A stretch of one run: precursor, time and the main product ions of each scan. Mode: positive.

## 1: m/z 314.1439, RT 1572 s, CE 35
135.010(0.25)
210.099(0.19)
228.157(0.05)
270.013(0.06)
286.263(0.04)
296.160(0.39)
296.960(1.00)

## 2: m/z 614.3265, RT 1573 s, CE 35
341.371(0.32)
356.419(0.26)
402.300(0.16)
452.383(0.17)
453.347(0.27)
459.066(0.18)
480.552(0.22)
485.425(0.33)
538.152(0.19)
539.041(0.30)
541.630(0.23)
568.061(0.30)
595.867(1.00)
596.559(0.37)

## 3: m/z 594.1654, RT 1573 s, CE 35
356.278(0.10)
374.292(0.49)
400.306(0.13)
418.215(1.00)
508.331(0.04)
532.337(0.05)
550.291(0.30)
576.318(0.17)

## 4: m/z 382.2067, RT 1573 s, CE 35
129.016(0.24)
130.030(0.27)
149.161(0.55)
167.051(0.93)
213.225(0.41)
214.051(0.21)
220.163(0.39)
293.157(0.26)
306.246(0.28)
307.339(1.00)
346.947(0.44)
364.273(0.75)
365.280(0.24)
372.849(0.28)

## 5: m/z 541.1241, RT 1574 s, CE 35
231.027(0.06)
306.194(0.06)
308.138(0.12)
319.206(0.06)
334.030(0.13)
335.173(0.18)
336.077(1.00)
337.142(0.55)
409.214(0.07)
410.241(0.15)
411.130(0.84)
412.150(0.50)
522.229(0.14)
523.236(0.14)

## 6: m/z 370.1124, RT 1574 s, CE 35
208.102(1.00)
351.335(0.05)
352.227(0.06)
353.100(0.07)

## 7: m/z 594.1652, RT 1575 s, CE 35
356.129(0.08)
374.268(0.58)
400.246(0.13)
418.178(1.00)
532.393(0.08)
550.226(0.33)
576.326(0.18)

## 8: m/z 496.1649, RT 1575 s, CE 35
144.900(0.09)
162.925(0.24)
231.245(0.08)
248.910(0.08)
267.089(1.00)
284.943(0.07)
303.043(0.32)
320.234(0.31)
320.954(0.97)
338.897(0.64)
356.199(0.44)
425.153(0.08)
478.122(0.07)
479.112(0.08)

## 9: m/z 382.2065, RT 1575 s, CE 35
149.073(0.41)
167.101(0.72)
169.048(0.18)
213.162(0.44)
220.206(0.47)
293.071(0.25)
306.237(0.53)
307.321(0.48)
310.123(0.21)
311.128(0.20)
328.309(0.19)
346.666(0.42)
364.327(1.00)
372.664(0.18)

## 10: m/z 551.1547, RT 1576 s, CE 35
171.050(0.06)
260.050(0.09)
389.234(1.00)
533.274(0.06)

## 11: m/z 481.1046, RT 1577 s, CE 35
352.077(1.00)
463.223(0.08)

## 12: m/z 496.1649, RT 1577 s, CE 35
145.011(0.17)
162.966(0.23)
207.052(0.24)
249.041(0.20)
267.133(1.00)
284.900(0.11)
302.272(0.11)
303.022(0.33)
320.363(0.31)
321.033(0.99)
338.965(0.43)
356.182(0.54)
383.178(0.16)
425.037(0.08)

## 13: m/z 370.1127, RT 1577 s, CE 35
189.951(0.05)
208.085(1.00)
327.277(0.04)
352.141(0.07)
353.199(0.08)

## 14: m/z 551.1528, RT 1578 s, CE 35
171.020(0.06)
260.124(0.09)
389.202(1.00)
533.125(0.05)

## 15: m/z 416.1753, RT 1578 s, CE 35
162.914(0.05)
320.946(0.32)
321.947(0.31)
338.903(1.00)
339.877(0.58)
399.117(0.14)

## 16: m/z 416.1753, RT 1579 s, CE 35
162.920(0.04)
320.314(0.13)
321.017(0.43)
338.245(0.12)
338.895(1.00)
398.787(0.10)

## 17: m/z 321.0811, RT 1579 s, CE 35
97.026(0.09)
127.008(0.31)
144.888(0.80)
158.931(0.13)
162.875(0.81)
192.110(0.06)
242.964(0.09)
250.019(0.06)
261.061(0.12)
275.071(0.53)
285.071(0.28)
293.133(0.06)
302.966(1.00)
312.025(0.14)

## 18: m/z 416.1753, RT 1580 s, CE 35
320.316(0.12)
320.968(0.39)
321.881(0.32)
338.276(0.08)
338.918(1.00)
339.967(0.64)

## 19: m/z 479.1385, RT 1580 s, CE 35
267.301(0.40)
269.705(0.32)
289.151(0.29)
303.107(0.33)
316.835(0.62)
324.086(0.24)
347.130(0.31)
348.172(0.43)
407.132(0.30)
435.283(0.33)
450.808(0.48)
460.353(1.00)
461.191(0.87)
462.359(0.82)

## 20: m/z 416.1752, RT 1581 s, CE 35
162.948(0.05)
320.848(0.55)
338.905(1.00)
398.796(0.08)

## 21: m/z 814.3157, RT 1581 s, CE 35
379.274(0.46)
489.167(1.00)
506.458(0.63)
534.552(0.54)
585.463(0.69)
603.378(0.47)
604.561(0.44)
618.329(0.28)
684.108(0.31)
716.180(0.25)
721.159(0.64)
750.196(0.74)
790.683(0.25)
796.370(0.64)

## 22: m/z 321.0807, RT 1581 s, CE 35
97.052(0.06)
126.893(0.38)
145.029(0.69)
149.077(0.05)
159.046(0.09)
163.069(1.00)
231.148(0.10)
250.303(0.11)
259.092(0.11)
260.936(0.07)
275.089(0.25)
284.723(0.21)
297.918(0.05)
303.188(0.84)

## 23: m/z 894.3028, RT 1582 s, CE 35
364.266(0.29)
488.432(0.37)
512.439(0.27)
695.608(0.80)
718.123(0.28)
723.140(0.81)
732.231(0.57)
760.153(0.43)
762.395(0.54)
828.563(1.00)
832.406(0.46)

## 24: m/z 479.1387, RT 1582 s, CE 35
204.167(0.44)
270.178(0.21)
303.251(0.35)
317.128(0.26)
331.351(0.21)
349.122(0.35)
398.056(0.26)
430.262(0.22)
433.236(0.24)
435.310(0.29)
456.395(0.23)
460.424(0.85)
461.275(1.00)
462.249(0.57)

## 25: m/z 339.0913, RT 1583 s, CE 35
159.193(0.08)
160.027(0.05)
162.868(0.17)
177.069(0.17)
183.012(0.06)
201.081(0.06)
219.174(0.39)
255.196(0.04)
285.200(0.05)
303.054(0.17)
304.239(0.37)
320.212(0.11)
321.002(1.00)

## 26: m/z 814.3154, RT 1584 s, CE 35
370.167(0.48)
381.216(0.34)
397.991(0.33)
415.107(0.30)
480.247(0.43)
490.125(0.21)
542.264(1.00)
603.205(0.27)

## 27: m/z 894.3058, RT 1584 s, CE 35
360.781(0.19)
556.152(0.06)
570.350(0.59)
604.278(0.06)
626.607(0.15)
687.120(0.13)
733.294(0.10)
745.977(0.07)
827.305(1.00)
851.605(0.34)
858.175(0.22)

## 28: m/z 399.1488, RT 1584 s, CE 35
185.239(0.21)
213.110(0.38)
214.119(0.32)
249.235(0.19)
270.143(0.28)
282.952(0.20)
283.876(0.44)
288.157(0.28)
324.975(0.21)
334.142(0.21)
353.106(0.50)
379.866(0.46)
380.981(1.00)
382.121(0.25)

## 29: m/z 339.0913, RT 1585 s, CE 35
144.934(0.05)
160.174(0.04)
162.986(0.19)
176.964(0.20)
183.090(0.07)
201.111(0.05)
202.164(0.05)
219.062(0.49)
255.228(0.07)
303.057(0.18)
304.170(0.43)
321.119(1.00)
329.848(0.09)

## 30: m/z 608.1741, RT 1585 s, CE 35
317.071(0.32)
446.240(1.00)
479.172(0.07)
590.295(0.04)

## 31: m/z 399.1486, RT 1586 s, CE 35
213.220(0.43)
234.084(0.23)
237.183(0.46)
250.247(0.28)
269.247(0.19)
284.776(0.21)
332.398(0.45)
341.269(0.22)
353.193(0.40)
371.324(0.38)
380.890(1.00)
381.730(0.33)
383.243(0.18)
390.383(0.32)

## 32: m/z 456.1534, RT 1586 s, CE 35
245.166(0.05)
412.268(1.00)

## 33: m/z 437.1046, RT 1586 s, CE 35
261.119(0.26)
274.191(0.06)
290.171(0.10)
390.984(1.00)
391.999(0.08)
418.207(0.06)
419.231(0.09)

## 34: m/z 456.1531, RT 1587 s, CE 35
245.193(0.07)
412.325(1.00)

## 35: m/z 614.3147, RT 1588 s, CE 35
215.986(0.30)
294.974(0.32)
356.391(0.47)
393.862(0.28)
438.424(0.29)
452.165(0.39)
482.434(0.49)
494.419(0.51)
569.320(0.24)
578.329(0.69)
584.627(1.00)
595.490(0.91)
596.375(0.46)
597.269(0.35)

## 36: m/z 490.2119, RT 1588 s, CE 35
262.067(0.15)
265.060(0.66)
294.958(0.47)
308.169(0.39)
328.251(0.15)
340.765(0.29)
343.105(0.18)
361.209(0.32)
402.103(0.16)
408.842(0.17)
427.026(0.25)
471.677(0.58)
472.445(1.00)
481.257(0.30)

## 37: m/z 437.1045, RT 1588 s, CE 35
261.045(0.27)
274.182(0.06)
290.124(0.12)
363.806(0.09)
390.986(1.00)
392.130(0.09)
418.280(0.06)

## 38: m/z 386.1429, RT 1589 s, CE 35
188.060(0.69)
206.115(0.37)
224.053(0.78)
260.133(0.05)
296.164(1.00)
300.326(0.04)
313.915(0.04)
342.279(0.09)
344.959(0.06)
350.102(0.67)
351.046(0.05)
368.256(0.59)
369.097(0.05)
376.853(0.10)

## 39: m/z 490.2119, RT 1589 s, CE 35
178.956(0.11)
264.859(0.44)
295.111(0.18)
308.038(0.50)
310.353(0.11)
325.230(0.21)
343.207(0.14)
361.222(0.22)
415.195(0.25)
427.082(0.19)
471.669(0.17)
472.307(1.00)
473.134(0.38)
478.528(0.10)

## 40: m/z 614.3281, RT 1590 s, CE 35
337.909(0.30)
353.383(0.35)
438.208(0.45)
482.152(0.66)
485.214(1.00)
520.182(0.44)
526.594(0.76)
528.545(0.32)
547.987(0.96)
570.239(0.32)
578.264(0.29)
586.408(0.33)
591.788(0.56)
596.379(0.95)

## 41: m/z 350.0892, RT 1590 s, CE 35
170.046(0.13)
188.027(1.00)

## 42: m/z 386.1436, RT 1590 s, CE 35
160.153(0.08)
188.047(0.74)
206.049(0.24)
223.979(0.68)
270.330(0.05)
277.986(0.10)
296.185(1.00)
297.850(0.06)
340.351(0.11)
344.862(0.07)
350.133(0.63)
368.072(0.62)
369.041(0.13)
376.976(0.06)

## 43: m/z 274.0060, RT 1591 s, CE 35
142.069(0.51)
188.059(1.00)
199.217(0.06)
214.209(0.07)
227.981(0.06)
229.113(0.07)
230.287(0.24)
231.087(0.07)
232.097(0.42)
233.093(0.12)
250.717(0.17)
255.280(0.23)
256.146(0.37)
258.164(0.08)

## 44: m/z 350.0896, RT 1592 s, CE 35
169.970(0.13)
187.999(1.00)

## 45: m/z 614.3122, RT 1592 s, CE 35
365.349(0.69)
438.076(0.87)
445.806(0.79)
452.112(0.89)
479.172(0.60)
484.460(0.75)
499.434(0.58)
514.181(0.62)
545.672(0.95)
549.022(0.56)
566.063(0.89)
571.472(1.00)
579.234(0.85)
596.724(0.67)

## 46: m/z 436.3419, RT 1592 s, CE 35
133.945(0.05)
274.121(0.11)
390.940(1.00)
392.696(0.04)
418.367(0.11)

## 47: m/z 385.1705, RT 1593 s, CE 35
213.214(0.10)
223.079(0.08)
236.276(0.08)
252.253(0.12)
254.000(0.07)
270.267(0.07)
294.721(0.10)
297.233(0.11)
339.177(0.13)
349.022(0.08)
361.208(0.09)
367.155(1.00)
374.202(0.08)
376.171(0.20)

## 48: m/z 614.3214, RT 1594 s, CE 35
438.215(0.45)
440.462(0.42)
467.312(0.53)
484.171(0.56)
485.353(1.00)
503.475(0.66)
544.991(0.44)
570.160(0.51)
584.065(0.69)
595.608(0.71)
596.437(0.68)
597.291(0.42)
602.322(0.65)
606.067(0.52)

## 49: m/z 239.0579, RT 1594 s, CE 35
100.980(0.05)
132.920(0.05)
220.996(1.00)

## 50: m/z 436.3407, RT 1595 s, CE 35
274.271(0.15)
307.134(0.06)
390.964(1.00)
392.203(0.06)
418.304(0.13)

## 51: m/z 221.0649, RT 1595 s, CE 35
82.951(0.06)
117.008(0.10)
175.032(0.04)
202.973(1.00)
204.070(0.06)

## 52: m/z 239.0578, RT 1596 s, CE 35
101.008(0.06)
133.007(0.05)
221.039(1.00)

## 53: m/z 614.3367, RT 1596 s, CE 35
244.231(0.21)
285.257(0.21)
319.108(0.19)
427.419(0.39)
452.287(0.26)
457.861(0.49)
482.195(0.47)
485.317(1.00)
503.595(0.40)
548.439(0.36)
553.370(0.26)
570.545(0.26)
596.277(0.53)
597.474(0.20)

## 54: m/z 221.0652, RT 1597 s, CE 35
83.003(0.09)
100.984(0.04)
117.006(0.08)
175.140(0.05)
203.011(1.00)
204.052(0.04)

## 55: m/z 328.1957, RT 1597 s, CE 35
102.968(0.11)
120.899(1.00)
215.202(0.21)
216.174(0.09)
223.125(0.08)
230.184(0.17)
239.039(0.23)
251.895(0.22)
282.041(0.18)
283.169(0.11)
286.003(0.09)
287.021(0.15)
310.128(0.67)
311.151(0.07)

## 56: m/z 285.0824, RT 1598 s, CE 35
152.959(1.00)
267.196(0.05)

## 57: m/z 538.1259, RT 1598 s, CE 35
231.174(0.05)
306.029(0.10)
317.062(0.05)
334.033(1.00)
409.200(0.78)
520.247(0.07)

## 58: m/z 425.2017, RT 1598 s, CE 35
213.105(1.00)
310.118(0.20)
350.214(0.06)
407.218(0.11)

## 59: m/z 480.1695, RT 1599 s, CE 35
169.021(0.48)
193.005(0.19)
235.148(0.27)
247.244(0.15)
258.894(0.10)
265.046(0.43)
282.872(0.15)
294.998(0.11)
300.910(0.32)
312.269(0.08)
318.289(0.09)
348.245(0.13)
462.276(1.00)
470.435(0.13)

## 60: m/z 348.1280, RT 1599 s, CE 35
203.195(0.04)
259.142(0.15)
277.162(0.14)
303.126(0.27)
330.130(1.00)

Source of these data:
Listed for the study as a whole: Petroselinum crispum, blank sample
Instrument: LTQ-FT (Thermo Fisher Scientific)
Sample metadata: tissue: root; organism: Petroselinum crispum; treatment: cultivation shelf grown; cultivar: Paramount
Study: LC-MS analysis of parsley
Repository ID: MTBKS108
